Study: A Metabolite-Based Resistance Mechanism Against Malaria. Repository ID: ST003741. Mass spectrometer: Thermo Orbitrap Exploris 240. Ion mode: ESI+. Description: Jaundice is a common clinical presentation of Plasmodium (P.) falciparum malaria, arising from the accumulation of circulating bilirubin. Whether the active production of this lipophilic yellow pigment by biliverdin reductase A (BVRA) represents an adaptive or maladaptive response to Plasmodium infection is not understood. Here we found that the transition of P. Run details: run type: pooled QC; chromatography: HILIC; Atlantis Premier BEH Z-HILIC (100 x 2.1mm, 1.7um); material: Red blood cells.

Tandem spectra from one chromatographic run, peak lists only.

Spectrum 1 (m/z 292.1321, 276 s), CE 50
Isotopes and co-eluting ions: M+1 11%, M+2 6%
51.226[71%]
52.808[60%]
54.591[70%]
60.081[100%]
95.587[70%]
129.315[71%]
157.044[58%]
192.925[58%]

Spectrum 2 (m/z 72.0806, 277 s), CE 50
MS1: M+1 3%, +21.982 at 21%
72.044[12%]
72.081[100%]

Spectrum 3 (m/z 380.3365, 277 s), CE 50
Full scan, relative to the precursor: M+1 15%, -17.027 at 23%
50.200[92%]
51.879[90%]
64.892[84%]
97.571[92%]
135.271[100%]
179.052[92%]

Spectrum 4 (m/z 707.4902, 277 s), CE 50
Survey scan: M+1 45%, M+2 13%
224.615[98%]
274.367[100%]
692.851[95%]

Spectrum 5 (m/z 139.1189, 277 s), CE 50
47.053[11%]
56.996[9%]
92.110[79%]
121.040[16%]
131.031[10%]
139.123[100%]

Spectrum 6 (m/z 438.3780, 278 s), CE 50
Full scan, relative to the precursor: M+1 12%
61.885[52%]
86.959[62%]
89.060[100%]
124.011[50%]

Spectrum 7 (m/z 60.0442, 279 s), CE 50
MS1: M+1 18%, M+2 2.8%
42.034[1%]
43.018[35%]
60.044[100%]

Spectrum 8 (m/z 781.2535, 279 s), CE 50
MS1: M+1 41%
190.811[8%]
212.842[9%]
226.054[9%]
483.122[9%]
497.145[48%]
498.149[51%]
557.162[67%]
616.176[100%]

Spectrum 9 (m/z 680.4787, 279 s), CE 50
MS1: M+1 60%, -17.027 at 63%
181.249[87%]
188.360[92%]
263.524[88%]
325.358[100%]

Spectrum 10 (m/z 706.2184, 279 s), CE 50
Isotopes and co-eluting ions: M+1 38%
95.020[58%]
498.153[100%]
518.339[68%]
557.160[76%]
612.521[57%]
616.185[98%]

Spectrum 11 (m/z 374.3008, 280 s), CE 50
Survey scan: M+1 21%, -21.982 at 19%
75.015[98%]
75.695[86%]
96.809[100%]
284.669[85%]

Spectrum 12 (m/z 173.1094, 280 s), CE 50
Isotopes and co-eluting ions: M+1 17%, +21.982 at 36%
40.409[19%]
44.530[23%]
49.861[21%]
53.386[22%]
86.677[20%]
91.057[20%]
93.613[22%]
111.343[20%]
126.101[56%]
127.105[100%]

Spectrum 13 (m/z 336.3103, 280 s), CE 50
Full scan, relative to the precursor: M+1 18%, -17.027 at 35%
182.932[72%]
238.036[78%]
257.847[77%]
261.931[100%]

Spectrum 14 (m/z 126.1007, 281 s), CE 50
97.074[3%]
99.090[6%]
109.074[32%]
126.101[100%]

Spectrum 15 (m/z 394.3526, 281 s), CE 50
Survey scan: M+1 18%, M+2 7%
50.825[78%]
53.791[84%]
61.341[77%]
94.836[71%]
185.394[83%]
228.344[90%]
394.350[100%]

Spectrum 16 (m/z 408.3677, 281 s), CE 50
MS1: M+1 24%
125.131[86%]
265.626[100%]

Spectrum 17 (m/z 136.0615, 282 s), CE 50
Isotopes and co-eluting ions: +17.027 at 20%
47.206[9%]
136.062[100%]

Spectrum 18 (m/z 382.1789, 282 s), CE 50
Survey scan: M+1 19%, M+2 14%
126.025[45%]
185.098[100%]
240.744[24%]

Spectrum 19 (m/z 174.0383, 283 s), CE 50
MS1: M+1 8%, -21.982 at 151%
74.018[46%]
126.102[57%]
155.956[49%]
174.040[100%]

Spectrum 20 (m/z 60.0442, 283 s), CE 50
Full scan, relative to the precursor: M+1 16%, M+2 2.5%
42.034[1%]
43.018[35%]
60.044[100%]

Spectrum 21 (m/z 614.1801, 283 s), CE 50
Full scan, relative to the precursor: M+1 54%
196.159[8%]
389.440[7%]
481.130[13%]
495.144[51%]
496.154[65%]
555.169[69%]
614.179[100%]

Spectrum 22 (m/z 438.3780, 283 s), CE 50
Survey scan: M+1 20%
67.903[80%]
89.060[100%]
89.360[79%]
100.337[83%]
268.571[88%]
412.178[79%]

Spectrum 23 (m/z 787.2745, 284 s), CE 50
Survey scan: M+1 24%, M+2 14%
85.056[12%]
497.145[49%]
498.148[62%]
557.164[100%]
616.175[94%]

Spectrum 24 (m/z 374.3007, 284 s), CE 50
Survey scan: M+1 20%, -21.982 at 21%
85.211[87%]
102.816[91%]
258.262[100%]
358.721[89%]

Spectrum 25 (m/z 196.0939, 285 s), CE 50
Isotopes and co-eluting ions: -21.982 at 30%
45.044[100%]
99.865[75%]
120.007[82%]
152.057[75%]
177.070[93%]

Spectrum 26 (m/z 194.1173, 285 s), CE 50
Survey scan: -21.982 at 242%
58.065[39%]
94.609[26%]
135.044[100%]
194.118[61%]

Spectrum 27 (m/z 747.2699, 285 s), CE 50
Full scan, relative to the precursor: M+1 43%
236.088[17%]
275.746[18%]
430.337[20%]
483.121[22%]
497.145[49%]
498.153[62%]
557.163[57%]
564.071[19%]
616.171[100%]

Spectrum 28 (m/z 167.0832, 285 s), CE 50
94.073[2%]
104.057[11%]
108.052[3%]
120.081[15%]
121.084[100%]
132.053[3%]

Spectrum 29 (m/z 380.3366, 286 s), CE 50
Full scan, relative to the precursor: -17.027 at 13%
57.650[71%]
58.594[85%]
59.339[76%]
59.667[74%]
67.457[87%]
77.435[86%]
89.060[100%]
209.862[99%]
303.157[94%]

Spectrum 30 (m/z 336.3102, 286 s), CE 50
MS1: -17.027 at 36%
54.821[91%]
63.402[75%]
84.342[79%]
124.653[100%]
224.987[79%]
230.987[94%]

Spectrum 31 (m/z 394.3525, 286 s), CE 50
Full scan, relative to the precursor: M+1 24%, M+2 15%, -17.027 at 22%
90.307[83%]
134.096[100%]

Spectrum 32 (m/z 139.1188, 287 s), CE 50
44.049[2%]
46.064[5%]
47.053[13%]
92.110[100%]
121.040[3%]
139.123[20%]

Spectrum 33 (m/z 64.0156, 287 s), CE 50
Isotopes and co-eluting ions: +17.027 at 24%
40.416[80%]
41.240[100%]
41.275[79%]
41.360[91%]
42.164[96%]
42.846[84%]
44.111[91%]
44.159[95%]
46.631[86%]
48.496[86%]
49.682[82%]
52.321[90%]
59.031[89%]
60.639[85%]

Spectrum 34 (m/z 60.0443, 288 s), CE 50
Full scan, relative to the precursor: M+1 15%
42.034[2%]
43.018[37%]
60.044[100%]

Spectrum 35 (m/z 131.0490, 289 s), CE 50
86.096[82%]
88.075[13%]
103.054[100%]

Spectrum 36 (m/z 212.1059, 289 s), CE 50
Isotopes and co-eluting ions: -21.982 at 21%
48.417[33%]
48.680[34%]
58.065[100%]
83.338[31%]
88.845[36%]
168.069[72%]

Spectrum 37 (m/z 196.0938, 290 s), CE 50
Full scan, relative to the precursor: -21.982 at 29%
83.439[51%]
97.457[57%]
152.057[100%]

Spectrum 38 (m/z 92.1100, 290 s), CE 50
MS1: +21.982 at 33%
46.064[57%]
47.053[100%]
47.469[20%]
53.525[21%]
92.110[62%]

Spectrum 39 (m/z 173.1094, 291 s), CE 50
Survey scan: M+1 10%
45.449[8%]
45.768[9%]
55.174[9%]
85.425[10%]
115.244[8%]
121.511[8%]
126.100[58%]
127.105[100%]
144.768[9%]

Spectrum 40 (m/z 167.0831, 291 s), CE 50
94.073[2%]
104.057[10%]
108.053[2%]
120.081[14%]
121.084[100%]
132.052[3%]

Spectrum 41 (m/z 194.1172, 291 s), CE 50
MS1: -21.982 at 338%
51.619[36%]
54.708[35%]
69.873[34%]
71.311[32%]
107.459[37%]
135.044[100%]
168.142[30%]
194.119[75%]

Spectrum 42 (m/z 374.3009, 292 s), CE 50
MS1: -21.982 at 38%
57.076[77%]
86.936[89%]
115.869[84%]
213.989[100%]

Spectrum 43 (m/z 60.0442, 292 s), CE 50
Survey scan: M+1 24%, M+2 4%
42.034[1%]
43.018[37%]
60.044[100%]

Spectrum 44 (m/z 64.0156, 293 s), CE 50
46.975[78%]
54.439[100%]

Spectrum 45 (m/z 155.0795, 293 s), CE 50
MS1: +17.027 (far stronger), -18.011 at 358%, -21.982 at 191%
67.054[47%]
73.965[44%]
99.091[41%]
109.075[100%]

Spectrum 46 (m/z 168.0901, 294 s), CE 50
47.978[9%]
49.043[10%]
120.081[100%]
121.084[19%]
122.088[73%]
123.011[14%]
150.055[13%]

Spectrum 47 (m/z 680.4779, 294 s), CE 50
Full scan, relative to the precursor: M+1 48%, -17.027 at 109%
72.955[100%]
117.092[90%]
130.169[90%]
147.071[94%]

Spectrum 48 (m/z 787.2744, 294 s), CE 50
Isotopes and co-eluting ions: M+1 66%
121.926[13%]
258.782[13%]
313.060[15%]
483.125[26%]
497.145[46%]
498.151[60%]
557.162[95%]
561.570[14%]
616.178[100%]

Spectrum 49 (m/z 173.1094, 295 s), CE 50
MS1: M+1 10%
42.980[9%]
46.023[8%]
126.101[66%]
127.105[100%]

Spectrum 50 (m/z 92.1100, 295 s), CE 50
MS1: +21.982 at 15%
46.064[53%]
47.053[100%]
52.888[12%]
58.542[13%]
59.666[15%]
62.487[12%]
92.110[75%]

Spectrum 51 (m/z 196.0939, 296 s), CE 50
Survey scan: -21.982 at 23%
44.155[95%]
50.258[84%]
54.298[72%]
58.065[83%]
76.905[96%]
152.057[100%]

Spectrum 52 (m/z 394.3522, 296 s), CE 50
89.059[97%]
119.111[66%]
154.020[65%]
394.350[100%]

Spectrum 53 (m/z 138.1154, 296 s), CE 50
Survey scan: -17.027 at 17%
78.895[11%]
82.944[10%]
91.107[100%]
92.110[43%]

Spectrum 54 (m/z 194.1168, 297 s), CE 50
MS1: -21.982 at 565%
107.049[42%]
135.044[100%]
182.962[27%]
194.118[94%]

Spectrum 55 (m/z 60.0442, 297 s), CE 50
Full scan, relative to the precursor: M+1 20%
42.034[1%]
43.018[37%]
60.044[100%]

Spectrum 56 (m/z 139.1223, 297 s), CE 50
46.064[4%]
47.053[13%]
92.110[100%]
139.120[5%]

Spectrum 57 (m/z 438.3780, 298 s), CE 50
57.754[45%]
89.060[100%]
125.813[52%]
152.625[53%]

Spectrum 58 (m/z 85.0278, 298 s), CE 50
42.871[8%]
42.958[8%]
46.533[7%]
54.569[8%]
60.874[8%]
72.311[7%]
82.520[9%]
85.028[100%]

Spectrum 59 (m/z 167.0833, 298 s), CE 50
94.073[2%]
104.057[10%]
108.053[2%]
120.081[14%]
121.084[100%]
132.052[3%]

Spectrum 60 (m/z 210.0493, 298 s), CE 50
51.746[100%]
72.677[95%]
104.990[87%]

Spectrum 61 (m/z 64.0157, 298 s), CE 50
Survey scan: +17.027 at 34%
55.367[100%]

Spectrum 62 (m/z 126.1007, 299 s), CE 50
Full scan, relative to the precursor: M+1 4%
97.074[2%]
99.090[6%]
109.074[35%]
126.101[100%]

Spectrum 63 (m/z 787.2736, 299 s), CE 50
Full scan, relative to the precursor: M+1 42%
289.763[18%]
483.129[24%]
492.916[17%]
497.142[24%]
498.150[29%]
535.771[16%]
557.162[53%]
560.098[18%]
613.215[17%]
616.181[100%]

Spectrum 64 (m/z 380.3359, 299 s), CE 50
59.730[85%]
61.441[81%]
78.915[94%]
191.862[100%]
290.100[82%]
349.609[80%]

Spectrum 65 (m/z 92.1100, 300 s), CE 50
42.034[14%]
44.049[21%]
46.064[54%]
47.053[100%]
92.110[68%]

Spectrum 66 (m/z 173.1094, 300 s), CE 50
71.889[16%]
91.064[17%]
126.101[78%]
127.105[100%]
164.080[14%]

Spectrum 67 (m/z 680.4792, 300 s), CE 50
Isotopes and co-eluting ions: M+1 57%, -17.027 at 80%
100.953[92%]
182.352[86%]
643.238[100%]

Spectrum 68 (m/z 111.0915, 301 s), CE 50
70.065[20%]
111.092[100%]

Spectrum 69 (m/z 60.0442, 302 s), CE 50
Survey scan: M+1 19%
42.034[1%]
43.018[33%]
60.044[100%]

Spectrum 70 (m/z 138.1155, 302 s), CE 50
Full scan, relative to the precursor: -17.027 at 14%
47.053[12%]
91.107[100%]
92.110[41%]
128.139[8%]

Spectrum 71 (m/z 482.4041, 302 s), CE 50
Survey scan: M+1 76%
89.060[100%]
121.103[40%]
146.170[44%]
169.123[44%]

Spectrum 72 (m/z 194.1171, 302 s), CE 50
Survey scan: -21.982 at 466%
47.462[35%]
47.728[32%]
68.466[35%]
77.927[32%]
135.044[100%]
163.561[42%]
194.118[99%]

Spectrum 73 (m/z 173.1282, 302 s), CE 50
123.069[41%]
126.101[60%]
127.105[100%]
139.023[42%]

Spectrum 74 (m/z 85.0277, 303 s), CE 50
84.696[10%]
85.028[100%]

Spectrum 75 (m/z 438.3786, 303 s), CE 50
76.306[77%]
89.060[100%]
102.757[90%]
133.086[96%]
137.472[75%]
222.863[86%]
265.373[97%]

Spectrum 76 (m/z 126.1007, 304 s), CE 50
42.034[7%]
50.190[6%]
78.769[6%]
109.074[31%]
116.407[6%]
126.101[100%]

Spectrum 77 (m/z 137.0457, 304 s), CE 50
94.066[9%]
137.046[100%]

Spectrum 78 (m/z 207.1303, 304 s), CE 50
69.639[48%]
85.028[100%]
86.032[96%]
87.033[63%]

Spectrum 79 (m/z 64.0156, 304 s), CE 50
41.064[86%]
42.994[72%]
43.442[78%]
46.697[78%]
49.957[72%]
51.135[89%]
52.654[72%]
54.182[76%]
55.169[100%]
56.428[82%]
58.423[72%]
58.620[79%]
59.837[93%]
60.588[75%]

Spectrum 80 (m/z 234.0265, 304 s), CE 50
66.274[88%]
71.107[100%]
87.974[93%]
97.809[91%]

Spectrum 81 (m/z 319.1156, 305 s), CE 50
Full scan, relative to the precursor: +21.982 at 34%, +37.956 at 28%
56.920[100%]
83.900[87%]
200.951[89%]
303.703[92%]

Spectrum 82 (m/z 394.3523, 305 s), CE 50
55.051[84%]
99.950[86%]
132.001[100%]
281.352[92%]

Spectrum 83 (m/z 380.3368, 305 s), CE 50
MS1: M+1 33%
53.052[100%]
55.289[83%]
104.326[92%]

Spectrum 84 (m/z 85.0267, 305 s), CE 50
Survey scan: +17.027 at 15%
57.033[17%]
60.380[11%]
85.028[100%]

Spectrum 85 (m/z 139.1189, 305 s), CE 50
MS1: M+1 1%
46.064[3%]
47.053[12%]
92.110[100%]
139.119[7%]

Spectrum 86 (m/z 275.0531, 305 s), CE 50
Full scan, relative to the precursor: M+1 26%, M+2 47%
60.427[99%]
60.579[97%]
87.227[91%]
131.035[95%]
188.021[100%]

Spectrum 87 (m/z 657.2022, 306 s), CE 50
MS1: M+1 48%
85.574[100%]
100.822[89%]
339.888[97%]

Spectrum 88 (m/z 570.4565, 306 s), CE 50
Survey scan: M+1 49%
89.060[100%]
205.069[49%]
428.330[45%]
435.260[41%]

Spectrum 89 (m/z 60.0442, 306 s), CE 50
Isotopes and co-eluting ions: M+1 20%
42.034[2%]
43.018[36%]
60.044[100%]

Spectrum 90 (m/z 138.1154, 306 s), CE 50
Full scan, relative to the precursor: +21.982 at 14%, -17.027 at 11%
47.053[12%]
91.107[100%]
92.110[51%]

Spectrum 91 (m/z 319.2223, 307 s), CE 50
81.211[68%]
86.097[85%]
90.645[67%]
120.484[79%]
133.527[67%]
142.016[100%]
168.381[78%]
169.586[74%]
315.424[72%]
